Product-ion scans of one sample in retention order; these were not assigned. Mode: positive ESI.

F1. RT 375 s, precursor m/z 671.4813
373.2279 | 100
391.2387 | 39
355.2178 | 22
374.2321 | 22
669.3346 | 17
671.4858 | 12
337.1081 | 7
338.1101 | 7
371.2137 | 6
392.2415 | 6
356.2236 | 4

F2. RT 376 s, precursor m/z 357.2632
357.2620 | 100
105.0344 | 12
249.0647 | 9
163.0771 | 7
149.0585 | 4
296.2575 | 3
355.2830 | 3
231.0526 | 3
355.2143 | 3
174.9905 | 2
215.0222 | 2
142.1595 | 2
333.1230 | 2
83.0884 | 2

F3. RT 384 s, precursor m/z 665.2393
351.1215 | 100
337.1061 | 81
352.1242 | 21
338.1093 | 15
663.4271 | 12
353.1244 | 4

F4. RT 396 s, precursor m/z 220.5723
215.0209 | 100
105.0340 | 68
197.0116 | 56
179.0013 | 29
95.0499 | 17
150.9830 | 16
160.9903 | 10
168.9927 | 9
216.0232 | 8
106.0384 | 6
77.0388 | 6
117.0014 | 4

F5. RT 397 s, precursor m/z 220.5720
215.0211 | 100
105.0340 | 75
197.0117 | 61
179.0009 | 44
150.9844 | 22
95.0493 | 20
160.9911 | 19
168.9965 | 14
77.0372 | 10
216.0230 | 7
106.0368 | 5
212.9821 | 4
117.0008 | 4
219.0154 | 4

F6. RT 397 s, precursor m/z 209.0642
105.0337 | 100
149.0596 | 47
197.0112 | 31
95.0503 | 16
178.9999 | 15
77.0376 | 12
106.0359 | 11
160.9895 | 10
150.0631 | 5

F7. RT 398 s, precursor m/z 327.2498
327.2499 | 100
215.0233 | 22
105.0331 | 17
197.0089 | 11
179.0000 | 8
149.0577 | 7
163.0755 | 6
267.0584 | 5
191.0178 | 4

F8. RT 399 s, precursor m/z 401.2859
401.2862 | 100
105.0329 | 18
149.0591 | 15
399.3062 | 15
215.0211 | 13
197.0101 | 12
163.0724 | 10
267.0533 | 5
160.9909 | 4
285.0628 | 4

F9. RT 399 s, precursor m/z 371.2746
371.2753 | 100
105.0332 | 12
163.0756 | 7
149.0555 | 6
147.1147 | 4
197.0116 | 4
215.0218 | 3
353.2607 | 2

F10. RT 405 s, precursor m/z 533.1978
163.0741 | 100
105.0328 | 89
362.1255 | 82
503.1351 | 80
399.1088 | 48
521.1450 | 31
301.1074 | 30
504.1382 | 26
215.0211 | 13
381.0990 | 12
164.0776 | 12
400.1128 | 12
522.1483 | 11
363.1291 | 10
197.0105 | 8
106.0362 | 7
505.1405 | 5
179.0004 | 4

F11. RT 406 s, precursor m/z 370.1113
105.0329 | 100
163.0743 | 41
253.0134 | 8
106.0366 | 6
164.0770 | 5
95.0485 | 5

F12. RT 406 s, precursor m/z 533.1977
163.0740 | 100
105.0327 | 97
503.1343 | 76
362.1251 | 66
399.1085 | 51
521.1446 | 28
301.1074 | 27
504.1376 | 24
215.0204 | 16
381.0978 | 15
164.0772 | 12
400.1121 | 12
197.0105 | 9
363.1275 | 9
522.1473 | 9
106.0361 | 7
149.0586 | 5
179.0002 | 5
505.1385 | 5
240.0896 | 4

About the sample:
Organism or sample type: Homo sapiens
Instrument: maXis
Preparation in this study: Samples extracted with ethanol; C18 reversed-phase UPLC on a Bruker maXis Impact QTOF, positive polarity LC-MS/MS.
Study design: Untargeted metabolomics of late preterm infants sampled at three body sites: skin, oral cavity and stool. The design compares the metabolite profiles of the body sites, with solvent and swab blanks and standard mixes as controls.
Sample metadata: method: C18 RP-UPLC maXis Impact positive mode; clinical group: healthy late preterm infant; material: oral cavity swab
